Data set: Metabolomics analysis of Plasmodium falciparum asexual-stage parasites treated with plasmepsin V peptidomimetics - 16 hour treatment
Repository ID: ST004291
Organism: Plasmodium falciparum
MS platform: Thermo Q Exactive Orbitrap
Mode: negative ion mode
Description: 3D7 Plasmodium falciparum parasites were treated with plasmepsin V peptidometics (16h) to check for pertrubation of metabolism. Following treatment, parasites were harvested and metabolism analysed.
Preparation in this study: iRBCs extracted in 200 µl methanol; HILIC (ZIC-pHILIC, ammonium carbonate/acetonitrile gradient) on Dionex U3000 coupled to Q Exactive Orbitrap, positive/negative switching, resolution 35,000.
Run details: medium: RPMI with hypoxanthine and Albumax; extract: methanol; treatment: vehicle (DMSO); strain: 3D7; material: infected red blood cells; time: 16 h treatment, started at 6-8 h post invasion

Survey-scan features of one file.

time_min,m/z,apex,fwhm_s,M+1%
9.20,284.267,6.5e4,4,-
9.20,143.035,5.9e4,10,-
9.21,122.954,1.0e5,10,-
9.21,272.019,6.9e4,12,-
9.21,878.215,6.8e4,4,-
9.21,206.930,6.0e4,13,-
9.21,906.739,5.7e4,6,-
9.23,170.997,8.7e4,19,-
9.25,1001.334,5.2e4,6,-
9.26,667.925,5.1e4,22,-
9.28,228.908,1.2e5,23,-
9.28,122.958,1.2e5,9,-
9.28,100.979,1.0e5,9,-
9.28,141.982,8.5e4,29,-
9.28,524.869,6.5e4,13,-
9.28,193.123,5.8e4,6,-
9.29,301.141,1.6e5,17,-
9.31,116.929,2.0e5,70,-
9.31,719.265,1.2e5,6,-
9.31,873.380,1.2e5,4,-
9.31,970.692,1.0e5,46,-
9.31,746.755,6.4e4,10,-
9.31,730.784,5.8e4,9,-
9.31,204.913,5.6e4,9,-
9.33,289.141,1.4e5,16,-
9.33,641.825,7.4e4,9,-
9.33,898.210,6.9e4,16,-
9.33,727.783,5.5e4,5,-
9.34,295.406,1.1e5,24,-
9.34,686.781,6.7e4,31,-
9.34,684.111,5.2e4,4,-
9.36,504.860,5.5e4,6,-
9.36,1116.641,5.3e4,11,-
9.37,325.185,1.3e5,33,-
9.37,377.983,1.0e5,12,-
9.37,167.058,6.6e4,8,-
9.37,789.783,6.4e4,7,-
9.37,655.290,5.6e4,11,-
9.39,666.281,1.0e5,13,-
9.39,122.981,5.4e4,9,-
9.40,473.859,1.2e5,6,-
9.40,613.299,1.1e5,10,-
9.40,747.792,9.6e4,10,-
9.40,842.764,5.7e4,15,-
9.40,1037.155,5.4e4,9,-
9.42,168.050,6.8e4,15,-
9.42,91.639,6.4e4,10,-
9.42,845.226,6.4e4,9,86
9.42,919.701,5.7e4,20,-
9.44,825.230,7.8e4,18,-
9.44,702.791,6.6e4,14,-
9.44,972.684,5.4e4,11,-
9.44,931.191,5.4e4,12,-
9.44,557.842,5.3e4,15,-
9.44,845.237,4.9e4,9,111
9.44,103.999,4.8e4,8,-
9.45,168.962,7.7e4,18,-
9.45,160.062,6.2e4,12,-
9.45,212.075,5.9e4,8,-
9.45,371.219,5.7e4,5,-
9.45,235.170,5.1e4,17,-
9.47,860.048,9.7e4,11,-
9.47,515.851,7.6e4,7,-
9.47,547.828,6.6e4,11,-
9.47,162.967,5.2e4,11,-
9.48,122.977,7.6e4,6,-
9.48,666.782,6.6e4,7,-
9.48,570.170,6.4e4,7,-
9.48,838.393,5.9e4,7,-
9.48,817.398,5.9e4,9,-
9.50,122.958,9.9e4,20,-
9.50,754.420,5.8e4,19,-
9.50,661.450,4.8e4,12,-
9.52,100.992,5.9e4,14,-
9.52,228.913,5.6e4,5,-
9.52,630.836,5.1e4,6,-
9.53,610.826,1.0e5,9,-
9.55,855.729,9.6e4,7,-
9.55,122.947,7.5e4,4,-
9.55,199.170,7.2e4,9,-
9.55,122.983,7.0e4,10,-
9.55,762.480,5.7e4,13,-
9.56,219.045,1.5e5,35,-
9.56,654.156,9.6e4,11,-
9.56,906.736,5.2e4,8,-
9.56,297.153,4.9e4,8,-
9.58,730.787,6.2e4,7,-
9.59,101.989,1.3e5,33,-
9.59,309.123,9.8e4,14,-
9.59,122.977,8.9e4,12,-
9.61,188.898,6.5e4,5,-
9.61,732.429,6.1e4,10,-
9.63,377.136,1.7e5,14,17
9.63,758.765,1.0e5,10,-
9.63,150.056,9.1e4,5,-
9.63,188.916,6.7e4,25,-
9.63,1116.640,6.1e4,7,-
9.64,569.166,1.1e5,28,-
9.64,1142.618,7.9e4,10,-
9.64,90.028,7.7e4,12,-
9.66,251.071,9.3e4,11,-
9.66,310.029,5.7e4,5,-
9.71,641.174,7.4e4,10,-
9.71,146.046,6.1e4,7,-
9.71,188.906,5.8e4,10,-
9.72,204.064,2.6e5,15,-
9.72,188.911,1.1e5,8,-
9.72,481.964,8.9e4,9,-
9.72,100.975,8.9e4,7,-
9.72,122.952,7.3e4,5,-
9.72,100.993,6.4e4,11,-
9.72,147.045,6.2e4,13,-
9.72,376.000,5.6e4,7,-
9.72,415.993,5.4e4,12,-
9.74,122.985,6.8e4,4,-
9.75,248.054,2.2e5,16,-
9.75,706.327,6.6e4,8,-
9.75,521.957,5.1e4,11,-
9.75,325.904,4.8e4,11,-
9.78,290.029,9.3e4,65,-
9.78,686.281,5.0e4,6,-
9.80,119.050,7.0e4,15,-
9.80,587.930,5.8e4,9,-
9.80,420.877,5.0e4,13,-
9.82,473.859,7.3e4,15,-
9.82,504.859,4.8e4,7,-
9.83,298.937,1.5e5,14,-
9.83,490.870,1.0e5,11,-
9.83,702.797,6.0e4,8,-
9.83,187.073,5.5e4,6,-
9.85,633.177,2.1e5,117,-
9.85,404.901,1.6e5,12,-
9.85,408.935,1.3e5,14,-
9.86,236.998,1.9e5,12,-
9.86,437.887,1.8e5,12,-
9.86,100.979,6.9e4,11,-
9.86,614.802,5.7e4,5,-
9.88,384.905,2.0e5,13,-
9.88,278.941,1.2e5,10,-
9.88,122.958,8.4e4,15,-
9.88,188.972,7.1e4,9,-
9.88,100.998,5.7e4,7,-
9.88,669.814,5.3e4,9,-
9.88,185.112,5.1e4,36,-
9.89,368.942,2.1e5,11,-
9.89,219.014,1.3e5,13,-
9.89,474.906,1.0e5,12,-
9.89,280.988,5.6e4,7,-
9.91,331.923,2.2e5,12,-
9.91,122.983,6.3e4,5,-
9.91,762.485,6.0e4,18,-
9.91,342.963,4.9e4,12,-
9.93,351.919,1.8e5,13,-
9.93,596.834,5.3e4,8,-
9.93,136.029,5.2e4,9,-
9.94,219.078,7.5e4,9,-
9.94,649.816,5.2e4,12,-
9.97,254.067,1.3e5,15,-
9.97,806.813,9.1e4,22,-
9.97,100.979,6.1e4,11,-
9.99,700.847,9.5e4,8,-
10.02,773.831,7.3e4,8,-
10.02,171.066,4.9e4,28,-
10.04,122.977,6.2e4,14,-
10.04,705.798,5.9e4,7,-
10.05,742.839,6.5e4,7,-
10.05,613.156,6.0e4,15,-
10.05,474.314,5.2e4,11,-
10.05,655.161,4.7e4,11,-
10.05,150.056,4.7e4,6,-
10.07,766.916,9.2e4,8,-
10.08,477.927,6.0e4,13,-
10.10,206.047,1.9e5,303,-
10.10,647.865,8.0e4,7,-
10.10,237.053,7.2e4,20,-
10.13,128.025,8.8e4,8,-
10.13,401.403,8.7e4,8,-
10.13,489.419,8.1e4,19,-
10.15,753.830,8.8e4,9,-
10.15,825.730,8.8e4,9,-
10.16,328.425,6.4e4,6,-
10.16,912.778,4.9e4,7,-
10.18,434.389,9.0e4,10,-
10.18,859.796,6.3e4,13,-
10.19,295.974,2.3e5,15,-
10.19,401.938,9.9e4,12,-
10.19,170.997,8.7e4,42,-
10.21,467.910,9.9e4,10,-
10.21,522.439,7.0e4,7,-
10.23,212.018,2.8e5,16,-
10.23,361.946,2.0e5,16,-
10.23,94.981,2.0e5,44,-
10.23,381.407,1.4e5,15,-
10.23,128.045,1.2e5,10,-
10.23,168.028,1.1e5,11,-
10.23,234.000,6.8e4,7,-
10.23,222.915,6.0e4,14,-
10.24,652.789,1.6e5,31,-
10.24,678.866,5.8e4,19,-
10.24,432.079,5.3e4,6,-
10.24,146.025,4.9e4,6,-
10.26,128.026,8.9e4,10,-
10.26,128.052,8.6e4,7,-
10.26,388.116,8.3e4,15,-
10.26,128.018,5.8e4,8,-
10.26,129.033,4.9e4,7,-
10.27,170.080,2.4e5,15,-
10.27,348.092,2.2e5,15,-
10.27,214.070,1.7e5,14,-
10.27,553.945,7.7e4,8,-
10.27,224.166,7.4e4,5,-
10.27,410.098,5.5e4,10,-
10.27,490.306,5.2e4,16,-
10.27,286.091,4.7e4,9,-
10.29,116.935,6.6e4,7,-
10.29,516.332,6.5e4,5,-
10.29,212.075,6.4e4,8,-
10.29,487.973,6.4e4,7,-
10.29,659.910,5.4e4,8,-
10.29,762.484,5.2e4,6,-
10.29,235.171,4.9e4,16,-
10.30,456.433,6.4e4,8,-
10.30,489.918,5.9e4,8,-
10.30,283.164,5.4e4,7,-
10.32,158.119,1.1e5,11,-
10.32,264.109,1.1e5,14,-
10.32,204.088,7.5e4,8,-
10.32,569.265,7.2e4,17,-
10.32,512.474,7.0e4,10,-
10.32,535.311,6.0e4,19,-
10.32,112.986,5.9e4,7,-
10.32,532.470,5.9e4,11,-
10.33,160.098,9.9e4,12,-
10.35,488.917,2.8e5,32,-
10.35,596.970,6.2e4,10,-
10.37,202.109,1.2e5,16,-
10.38,682.933,1.7e5,28,-
10.38,489.303,1.5e5,19,-
10.40,788.898,1.2e5,23,-
10.40,629.950,7.9e4,11,-
10.41,565.977,1.9e5,8,-
10.41,618.959,1.3e5,6,-
10.41,713.476,1.0e5,19,-
10.41,616.987,9.6e4,6,-
10.41,649.957,7.8e4,13,-
10.43,638.968,1.7e5,27,-
10.43,766.916,1.4e5,23,-
10.43,837.050,1.1e5,8,-
10.43,696.518,1.1e5,6,-
10.43,577.969,1.1e5,10,-
10.43,466.936,8.5e4,6,-
10.43,707.009,8.3e4,18,-
10.44,435.935,1.6e5,32,-
10.44,367.035,1.4e5,19,-
10.44,749.001,9.1e4,7,-
10.44,450.023,7.7e4,16,-
10.46,731.085,2.0e5,17,-
10.46,762.084,1.2e5,9,-
10.46,235.076,9.1e4,8,-
10.46,239.140,8.5e4,10,-
10.47,510.993,3.0e5,25,-
10.47,709.103,2.8e5,14,34
10.47,815.067,2.6e5,8,-
10.47,647.102,1.8e5,12,-
10.47,753.067,1.0e5,15,-
10.47,321.074,1.0e5,17,-
10.47,236.995,1.0e5,4,-
10.47,409.028,5.2e4,13,-
10.49,520.156,2.0e5,11,-
10.49,921.032,1.4e5,10,-
10.49,136.007,1.4e5,14,-
10.49,93.973,1.3e5,10,-
10.49,541.135,1.3e5,10,-
10.49,685.027,1.0e5,12,-
10.49,899.048,1.0e5,11,-
10.49,1075.148,8.8e4,8,-
10.50,249.055,2.9e5,17,-
10.50,184.098,1.8e5,12,-
10.50,581.155,1.2e5,9,-
10.50,512.994,1.1e5,7,-
10.50,826.057,1.1e5,11,-
10.50,521.152,1.0e5,10,-
10.50,239.110,4.8e4,9,-
10.52,387.046,2.7e5,13,-
10.52,463.260,1.9e5,13,-
10.52,632.043,1.6e5,9,-
10.52,757.255,1.4e5,10,-
10.52,793.083,1.2e5,11,-
10.52,885.203,1.1e5,8,-
10.52,735.272,9.9e4,6,-
10.52,816.071,7.7e4,9,-
10.54,604.140,1.4e5,7,32
10.54,687.120,9.4e4,11,-
10.55,863.220,1.1e5,8,-
10.55,779.238,1.1e5,9,-
10.55,773.078,1.0e5,4,-
10.55,523.985,9.9e4,9,-
10.55,259.045,8.9e4,11,-
10.55,448.180,8.7e4,19,-
10.55,643.535,5.1e4,5,-
10.57,643.034,1.5e5,6,-
10.57,345.053,1.5e5,7,-
10.57,407.028,9.1e4,10,-
10.57,267.074,8.6e4,10,-
10.57,879.042,8.4e4,7,-
10.57,106.981,7.2e4,6,-
10.58,696.018,1.7e5,12,-
10.58,555.988,1.0e5,8,-
10.58,577.467,8.7e4,13,-
10.60,569.265,7.3e4,14,-
10.60,250.940,7.1e4,40,-
10.60,237.038,6.2e4,5,-
10.61,455.931,2.7e5,9,28
10.61,741.501,1.4e5,40,-
10.61,894.861,8.1e4,12,-
10.61,596.966,6.8e4,7,-
10.63,1190.768,6.7e4,3,-
10.63,122.000,5.4e4,5,-
10.63,381.204,4.9e4,5,-
10.64,123.971,7.5e4,22,-
10.64,477.926,7.3e4,10,-
10.64,744.933,6.7e4,23,-
10.64,661.952,5.4e4,24,-
10.64,647.863,4.8e4,5,-
10.64,614.891,4.7e4,4,-
10.66,488.917,3.0e5,11,-
10.66,435.935,1.9e5,10,-
10.66,354.171,8.0e4,7,-
10.66,489.419,6.5e4,11,-
10.66,115.077,6.3e4,7,-
10.66,186.972,6.1e4,6,-
10.66,100.973,5.5e4,7,-
10.66,654.156,5.3e4,15,-
10.68,753.831,8.5e4,7,-
10.68,160.062,8.3e4,9,-
10.68,466.936,6.7e4,7,-
10.68,192.034,5.6e4,13,-
10.69,512.473,6.1e4,6,-
10.69,806.813,5.1e4,9,-
10.69,875.689,4.9e4,4,-
10.71,230.936,6.4e4,38,-
10.72,761.483,5.8e4,27,-
10.72,474.314,4.8e4,7,-
10.72,100.979,4.8e4,6,-
10.74,908.710,1.6e5,63,-
10.74,240.047,6.4e4,12,-
10.74,130.077,5.6e4,12,-
10.74,835.841,5.0e4,8,-
10.74,613.156,4.7e4,10,-
10.75,641.175,5.7e4,7,-
10.75,130.069,4.8e4,9,-
10.77,116.072,1.6e5,15,-
10.77,346.011,5.3e4,12,-
10.77,623.913,5.3e4,12,-
10.79,424.424,5.3e4,11,-
10.79,390.001,5.2e4,11,-
10.79,603.370,4.9e4,10,-
10.80,652.788,1.6e5,42,-
10.80,553.945,1.6e5,12,-
10.80,762.317,6.6e4,12,-
10.82,119.035,2.2e5,16,-
10.82,283.164,2.1e5,11,17
10.82,447.981,9.2e4,12,-
10.82,411.983,7.9e4,13,-
10.82,247.166,5.1e4,9,-
10.83,215.065,1.2e5,14,-
10.83,487.973,1.2e5,14,-
10.83,659.910,9.1e4,14,-
10.83,593.937,7.6e4,14,-
10.83,444.420,7.3e4,17,-
10.83,970.690,4.7e4,13,-
10.85,758.755,9.4e4,36,-
10.85,391.438,8.2e4,14,-
10.85,864.724,4.9e4,29,-
10.87,440.887,1.2e5,86,-
10.87,689.337,7.6e4,15,-
10.87,742.318,7.0e4,12,-
10.87,795.302,6.4e4,16,-
10.87,656.353,6.2e4,14,-
10.87,709.335,5.3e4,10,-
10.87,815.300,4.7e4,13,-
10.88,356.904,1.4e5,92,-
10.90,288.157,2.0e5,22,-
10.91,453.850,1.0e5,20,-
10.93,101.981,1.0e5,19,-
10.95,1014.674,1.8e5,58,16
10.95,176.002,1.7e5,15,-
10.95,802.745,1.1e5,38,-
10.95,145.971,6.7e4,18,-
10.95,601.806,6.5e4,24,-
10.95,613.300,4.9e4,7,-
10.96,1036.656,1.6e5,34,17
10.96,771.745,1.2e5,16,-
10.96,877.708,7.5e4,14,-
10.96,515.851,6.2e4,9,-
10.96,674.798,5.6e4,17,-
10.96,245.114,5.4e4,15,-
10.98,348.388,1.4e5,53,-
10.98,431.868,9.0e4,31,-
10.98,844.728,8.3e4,17,-
